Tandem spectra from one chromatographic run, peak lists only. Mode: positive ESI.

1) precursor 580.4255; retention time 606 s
ions = [(101.071, 58), (117.092, 47), (139.074, 44), (190.900, 40), (195.097, 42), (299.242, 81), (301.107, 42), (411.163, 52), (420.404, 40), (560.246, 45), (577.319, 53), (577.432, 52), (578.423, 76), (580.420, 1000)]

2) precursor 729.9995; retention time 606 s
ions = [(685.436, 1000), (686.442, 704), (687.441, 200), (726.161, 54), (726.490, 31), (729.993, 96)]

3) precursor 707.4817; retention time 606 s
ions = [(117.096, 96), (447.294, 138), (534.374, 134), (554.366, 142), (663.445, 175), (703.966, 107), (705.002, 179), (705.461, 149), (705.490, 138), (705.578, 105), (705.657, 123), (705.838, 162), (705.974, 109), (707.488, 1000)]

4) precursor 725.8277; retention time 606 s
ions = [(383.138, 27), (439.202, 41), (495.265, 42), (551.331, 61), (552.327, 25), (607.389, 30), (663.453, 120), (664.460, 58), (685.437, 1000), (686.439, 421), (687.449, 67), (725.835, 37)]

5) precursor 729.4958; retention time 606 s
ions = [(685.436, 1000), (686.439, 569), (687.443, 138), (688.446, 25), (725.492, 59), (725.828, 86), (726.166, 103), (726.501, 53), (729.495, 84)]

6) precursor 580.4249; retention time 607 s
ions = [(81.029, 48), (191.065, 34), (206.895, 32), (274.984, 38), (283.153, 38), (293.173, 39), (297.296, 45), (365.174, 38), (387.213, 35), (417.079, 50), (420.234, 34), (552.897, 53), (578.394, 35), (580.427, 1000)]

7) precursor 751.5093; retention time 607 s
ions = [(248.149, 141), (621.432, 145), (672.462, 121), (685.435, 168), (707.194, 121), (740.518, 121), (748.022, 162), (748.526, 178), (748.585, 125), (749.485, 263), (749.524, 276), (749.586, 118), (749.826, 182), (751.514, 1000)]

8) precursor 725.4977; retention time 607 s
ions = [(309.279, 27), (439.206, 63), (440.204, 31), (495.270, 58), (496.263, 27), (551.335, 91), (607.389, 54), (663.456, 126), (664.461, 76), (685.436, 1000), (686.440, 456), (687.443, 92), (723.509, 58), (725.494, 215)]

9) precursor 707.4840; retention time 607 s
ions = [(87.041, 127), (244.161, 101), (287.180, 106), (309.295, 101), (389.250, 120), (496.266, 94), (663.027, 94), (704.478, 146), (705.004, 252), (705.499, 198), (705.551, 160), (705.773, 122), (705.958, 108), (707.481, 1000)]

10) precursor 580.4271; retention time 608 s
ions = [(187.005, 25), (197.088, 26), (207.098, 25), (212.100, 25), (240.971, 29), (267.129, 24), (353.241, 29), (393.336, 24), (409.225, 25), (424.016, 24), (577.394, 30), (577.496, 78), (578.569, 33), (580.424, 1000)]

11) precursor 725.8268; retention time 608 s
ions = [(327.075, 51), (383.137, 32), (439.201, 41), (495.262, 58), (496.277, 43), (552.333, 27), (607.388, 35), (663.452, 122), (664.466, 78), (685.438, 1000), (686.442, 388), (687.446, 86), (722.472, 35), (725.829, 163)]

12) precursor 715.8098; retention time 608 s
ions = [(81.028, 712), (257.151, 559), (267.167, 576), (293.188, 627), (345.243, 813), (373.247, 661), (466.300, 1000), (574.384, 559), (641.427, 593), (661.457, 610), (712.503, 695), (713.481, 831), (713.826, 813), (714.137, 729)]

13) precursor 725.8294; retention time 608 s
ions = [(409.265, 36), (439.200, 47), (495.273, 87), (551.338, 49), (607.394, 66), (663.451, 42), (664.447, 53), (685.436, 1000), (686.439, 520), (687.449, 154), (688.443, 49), (722.487, 46), (723.752, 53), (725.831, 325)]

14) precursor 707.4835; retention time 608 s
ions = [(117.090, 92), (302.206, 171), (309.279, 164), (405.009, 80), (467.313, 115), (539.337, 97), (704.015, 80), (704.492, 127), (704.796, 83), (704.844, 118), (705.478, 95), (705.561, 108), (705.814, 131), (707.483, 1000)]

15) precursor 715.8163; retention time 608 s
ions = [(117.093, 172), (186.126, 156), (215.137, 189), (244.181, 156), (307.226, 152), (309.273, 164), (372.886, 156), (400.763, 164), (405.244, 156), (632.425, 156), (712.119, 213), (712.544, 299), (713.368, 184), (715.817, 1000)]

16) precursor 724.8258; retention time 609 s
ions = [(309.272, 42), (439.199, 59), (495.263, 41), (607.388, 49), (663.452, 109), (685.434, 1000), (686.349, 52), (686.441, 292), (687.437, 73), (720.624, 48), (721.026, 46), (721.503, 70), (722.524, 44), (724.828, 194)]

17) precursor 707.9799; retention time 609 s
ions = [(117.093, 26), (118.094, 22), (175.139, 21), (233.175, 55), (303.123, 23), (309.278, 37), (387.238, 24), (588.404, 25), (705.496, 58), (705.551, 45), (705.803, 46), (705.945, 30), (706.148, 1000), (707.982, 242)]

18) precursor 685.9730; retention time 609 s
ions = [(107.056, 135), (164.118, 164), (197.153, 208), (215.154, 164), (217.117, 140), (496.255, 140), (592.431, 179), (605.322, 164), (682.383, 140), (682.511, 164), (683.342, 295), (683.443, 227), (683.489, 203), (685.971, 1000)]

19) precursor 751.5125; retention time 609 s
ions = [(123.121, 93), (309.276, 148), (351.210, 105), (492.278, 96), (495.353, 139), (504.678, 99), (707.992, 102), (747.570, 99), (748.197, 154), (748.512, 119), (749.033, 116), (749.522, 343), (749.835, 357), (751.509, 1000)]

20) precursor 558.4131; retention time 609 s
ions = [(145.024, 310), (154.058, 276), (238.116, 310), (258.148, 322), (263.057, 310), (281.298, 678), (282.275, 1000), (282.307, 471), (300.288, 322), (303.234, 322), (369.354, 678), (403.185, 299), (456.308, 299), (555.877, 379)]

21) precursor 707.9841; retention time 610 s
ions = [(117.089, 44), (274.209, 47), (686.446, 46), (704.158, 43), (705.163, 40), (705.413, 57), (705.485, 146), (705.562, 85), (705.762, 48), (705.975, 62), (706.146, 546), (706.343, 42), (706.483, 1000), (707.984, 363)]

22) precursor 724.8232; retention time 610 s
ions = [(117.090, 73), (186.127, 81), (302.212, 87), (607.392, 85), (663.452, 104), (685.439, 1000), (686.434, 419), (687.444, 181), (698.789, 75), (700.378, 89), (717.751, 75), (721.492, 81), (722.517, 73), (724.828, 744)]

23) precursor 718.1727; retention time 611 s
ions = [(157.112, 96), (175.134, 123), (217.104, 96), (387.240, 81), (405.759, 98), (422.781, 92), (607.391, 81), (663.453, 81), (685.484, 103), (714.473, 98), (715.483, 562), (715.817, 954), (716.150, 812), (716.484, 1000)]

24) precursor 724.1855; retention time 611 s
ions = [(409.235, 154), (439.210, 218), (599.630, 175), (663.444, 182), (685.433, 1000), (686.442, 525), (686.966, 150), (687.440, 225), (698.865, 139), (720.017, 168), (720.815, 196), (720.984, 132), (721.494, 207), (722.483, 129)]

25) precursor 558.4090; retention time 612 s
ions = [(117.092, 58), (119.957, 39), (175.153, 41), (203.056, 35), (241.239, 40), (251.126, 40), (281.301, 85), (282.280, 156), (287.030, 39), (375.135, 44), (385.261, 35), (420.036, 48), (555.477, 70), (558.413, 1000)]

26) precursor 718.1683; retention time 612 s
ions = [(247.830, 162), (287.188, 168), (380.247, 129), (389.266, 160), (487.818, 134), (496.328, 120), (583.891, 162), (685.981, 115), (715.482, 997), (715.590, 120), (715.823, 1000), (715.986, 104), (716.149, 706), (716.476, 507)]

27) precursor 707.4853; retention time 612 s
ions = [(233.172, 59), (309.280, 64), (406.203, 61), (554.869, 54), (571.980, 54), (691.865, 66), (692.217, 62), (695.732, 64), (704.474, 57), (705.006, 79), (705.409, 86), (705.504, 117), (705.571, 71), (707.482, 1000)]

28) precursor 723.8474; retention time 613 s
ions = [(267.178, 147), (267.843, 127), (283.266, 193), (291.030, 154), (389.268, 170), (421.261, 135), (664.435, 139), (685.437, 1000), (686.428, 274), (720.500, 251), (720.983, 158), (721.348, 131), (721.492, 479), (722.249, 135)]

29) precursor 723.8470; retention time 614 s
ions = [(157.124, 251), (181.076, 186), (310.703, 219), (313.202, 186), (395.020, 202), (516.333, 202), (581.345, 202), (685.444, 1000), (686.432, 568), (695.584, 197), (720.479, 197), (721.009, 213), (721.220, 262), (721.583, 202)]

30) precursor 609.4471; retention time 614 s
ions = [(123.042, 236), (329.171, 206), (339.014, 194), (349.137, 164), (437.248, 164), (534.863, 212), (549.268, 188), (590.571, 194), (606.416, 400), (606.935, 364), (607.331, 285), (607.376, 248), (607.507, 200), (609.443, 1000)]

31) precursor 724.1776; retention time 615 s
ions = [(157.120, 383), (166.129, 383), (186.123, 564), (306.196, 394), (326.207, 468), (398.268, 426), (401.240, 468), (662.540, 394), (685.433, 1000), (686.437, 734), (690.447, 415), (720.513, 670), (721.461, 383), (722.505, 798)]

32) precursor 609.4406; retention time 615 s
ions = [(121.042, 77), (169.197, 105), (176.997, 77), (203.050, 72), (240.970, 72), (281.120, 77), (493.111, 96), (590.563, 94), (606.516, 124), (606.917, 96), (607.265, 69), (607.310, 116), (607.389, 94), (609.444, 1000)]

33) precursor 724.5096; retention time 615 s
ions = [(117.088, 270), (244.159, 386), (287.187, 258), (363.903, 301), (380.245, 276), (467.306, 331), (611.388, 295), (663.460, 448), (664.453, 282), (685.436, 1000), (686.443, 570), (692.489, 295), (721.240, 276), (722.022, 331)]

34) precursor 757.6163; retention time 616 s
ions = [(217.077, 30), (270.026, 37), (611.343, 30), (675.995, 31), (697.134, 36), (697.519, 32), (736.607, 40), (754.504, 36), (755.478, 36), (755.524, 35), (755.606, 122), (755.936, 30), (756.073, 38), (757.615, 1000)]

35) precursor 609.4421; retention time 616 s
ions = [(244.166, 61), (262.124, 61), (270.216, 79), (283.270, 59), (385.189, 59), (431.042, 57), (569.993, 59), (587.545, 57), (606.425, 63), (606.961, 70), (607.383, 83), (607.484, 59), (607.933, 65), (609.448, 1000)]

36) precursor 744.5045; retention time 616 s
ions = [(173.081, 322), (218.917, 269), (235.140, 330), (251.195, 287), (420.252, 330), (562.942, 269), (725.502, 443), (726.155, 296), (740.840, 339), (741.166, 261), (741.380, 287), (742.505, 278), (742.876, 287), (744.506, 1000)]

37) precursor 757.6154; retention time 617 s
ions = [(266.836, 23), (413.168, 28), (747.858, 29), (753.588, 37), (753.977, 24), (754.011, 50), (754.516, 22), (754.599, 54), (755.176, 34), (755.477, 31), (755.560, 45), (755.595, 32), (756.033, 24), (757.615, 1000)]

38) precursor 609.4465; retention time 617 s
ions = [(137.048, 62), (211.097, 57), (219.094, 59), (242.098, 62), (274.096, 76), (325.296, 79), (367.218, 57), (483.219, 64), (590.514, 67), (606.881, 57), (607.422, 106), (607.491, 86), (607.691, 84), (609.447, 1000)]

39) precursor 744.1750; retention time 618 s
ions = [(247.830, 199), (257.097, 187), (263.161, 187), (302.713, 199), (350.715, 223), (527.792, 301), (539.116, 193), (725.509, 368), (740.133, 211), (740.551, 235), (740.640, 247), (741.171, 313), (741.993, 193), (744.167, 1000)]

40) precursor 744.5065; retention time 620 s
ions = [(156.102, 100), (244.166, 124), (247.051, 94), (437.305, 94), (528.308, 109), (725.253, 103), (726.173, 112), (726.511, 103), (727.157, 94), (741.640, 100), (742.509, 144), (742.668, 182), (742.754, 141), (744.508, 1000)]

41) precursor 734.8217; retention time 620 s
ions = [(195.075, 197), (200.120, 405), (325.227, 220), (363.895, 399), (369.386, 220), (445.277, 272), (486.826, 231), (730.819, 277), (731.488, 341), (731.578, 208), (732.534, 231), (732.669, 318), (733.026, 382), (734.822, 1000)]

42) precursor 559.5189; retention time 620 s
ions = [(81.031, 13), (97.043, 15), (139.067, 12), (239.097, 13), (268.120, 12), (281.291, 15), (282.276, 26), (310.141, 15), (373.910, 15), (514.005, 13), (551.436, 13), (556.333, 16), (557.279, 22), (559.521, 1000)]

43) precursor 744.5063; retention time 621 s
ions = [(161.117, 122), (191.027, 158), (325.165, 142), (586.445, 125), (637.430, 122), (662.356, 122), (699.490, 142), (725.503, 149), (737.517, 142), (741.216, 129), (741.561, 129), (741.601, 142), (742.268, 211), (744.509, 1000)]

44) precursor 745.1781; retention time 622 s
ions = [(387.228, 107), (537.032, 95), (603.317, 89), (700.229, 92), (712.495, 101), (726.161, 128), (726.504, 104), (735.295, 98), (741.521, 110), (741.577, 116), (743.014, 122), (743.306, 92), (743.527, 177), (745.180, 1000)]

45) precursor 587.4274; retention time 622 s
ions = [(81.031, 86), (97.106, 74), (117.088, 77), (218.107, 74), (237.102, 80), (247.110, 71), (253.108, 71), (266.278, 89), (365.114, 83), (444.339, 83), (585.292, 127), (585.407, 219), (585.878, 77), (587.434, 1000)]

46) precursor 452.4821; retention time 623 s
ions = [(132.102, 35), (196.114, 38), (197.080, 70), (207.135, 35), (220.939, 36), (286.035, 53), (299.299, 58), (329.966, 39), (332.971, 36), (383.190, 46), (395.005, 58), (450.240, 56), (450.509, 71), (452.480, 1000)]

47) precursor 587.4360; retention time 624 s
ions = [(109.099, 102), (111.083, 102), (181.086, 118), (215.067, 118), (219.105, 99), (254.152, 112), (301.177, 112), (359.308, 115), (481.326, 89), (571.348, 105), (584.227, 102), (585.446, 217), (585.560, 118), (587.440, 1000)]

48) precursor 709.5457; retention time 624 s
ions = [(163.083, 410), (273.189, 390), (390.229, 410), (505.334, 410), (532.067, 400), (583.391, 440), (641.524, 410), (694.716, 350), (701.971, 400), (705.969, 410), (706.016, 410), (706.471, 710), (707.475, 1000), (707.977, 460)]

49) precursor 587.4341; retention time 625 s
ions = [(137.058, 45), (182.962, 51), (182.986, 49), (209.076, 55), (236.143, 45), (275.161, 49), (291.028, 47), (291.268, 45), (411.189, 47), (477.315, 55), (491.238, 56), (584.416, 49), (585.475, 49), (587.429, 1000)]

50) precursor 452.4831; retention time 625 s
ions = [(154.024, 71), (173.078, 71), (195.102, 45), (201.214, 84), (219.063, 50), (235.085, 39), (256.304, 67), (260.953, 45), (316.857, 45), (335.040, 65), (342.137, 63), (386.968, 43), (450.209, 45), (452.483, 1000)]

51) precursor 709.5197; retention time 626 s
ions = [(99.081, 742), (118.096, 530), (182.032, 439), (225.096, 469), (268.058, 469), (278.934, 469), (310.245, 606), (584.980, 439), (670.460, 591), (694.680, 591), (699.970, 576), (707.224, 773), (707.484, 894), (707.584, 1000)]

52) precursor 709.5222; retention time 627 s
ions = [(81.031, 341), (137.109, 432), (192.139, 341), (286.861, 364), (342.214, 364), (344.907, 466), (448.339, 341), (621.386, 352), (648.434, 352), (656.145, 330), (703.979, 364), (706.717, 466), (707.492, 1000), (707.579, 761)]

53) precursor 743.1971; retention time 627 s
ions = [(286.839, 500), (314.212, 722), (449.778, 537), (534.344, 593), (577.453, 648), (607.033, 611), (612.422, 871), (696.391, 500), (700.975, 593), (739.503, 1000), (740.516, 833), (740.569, 500), (741.384, 574), (741.567, 907)]

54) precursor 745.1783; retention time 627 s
ions = [(248.172, 39), (251.186, 34), (302.213, 50), (375.988, 36), (413.880, 35), (577.478, 37), (642.730, 34), (709.725, 33), (738.845, 34), (743.187, 91), (743.251, 45), (743.525, 109), (743.582, 40), (745.179, 1000)]

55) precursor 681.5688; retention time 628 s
ions = [(141.063, 80), (261.129, 65), (354.337, 70), (359.027, 65), (395.031, 62), (452.053, 67), (587.424, 67), (610.418, 62), (627.042, 62), (638.021, 67), (651.444, 65), (679.432, 176), (680.037, 88), (681.567, 1000)]

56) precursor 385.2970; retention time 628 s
ions = [(123.026, 66), (128.109, 68), (137.047, 77), (160.083, 57), (204.060, 50), (222.148, 52), (223.126, 50), (247.092, 57), (254.240, 70), (368.369, 52), (369.260, 63), (383.285, 127), (383.333, 70), (385.294, 1000)]

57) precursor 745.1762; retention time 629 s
ions = [(267.179, 29), (273.189, 36), (273.701, 32), (302.210, 45), (305.868, 30), (363.912, 63), (725.489, 31), (741.536, 51), (742.580, 34), (742.788, 33), (743.003, 45), (743.193, 77), (743.514, 146), (745.177, 1000)]

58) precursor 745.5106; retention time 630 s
ions = [(101.097, 50), (137.055, 45), (215.142, 52), (244.159, 55), (380.240, 47), (529.716, 35), (677.453, 38), (737.297, 42), (743.212, 52), (743.516, 63), (743.599, 36), (743.747, 40), (743.972, 36), (745.515, 1000)]

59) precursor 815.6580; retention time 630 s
ions = [(362.872, 49), (493.656, 55), (619.395, 49), (778.036, 46), (811.553, 79), (811.822, 58), (812.069, 215), (812.551, 427), (812.890, 52), (813.054, 205), (813.557, 196), (813.644, 64), (814.065, 70), (815.657, 1000)]

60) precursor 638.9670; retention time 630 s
ions = [(253.085, 111), (260.076, 102), (307.143, 156), (320.157, 102), (328.266, 111), (349.182, 147), (355.131, 107), (443.097, 107), (590.951, 138), (591.333, 102), (601.608, 107), (636.507, 244), (637.446, 298), (638.958, 1000)]
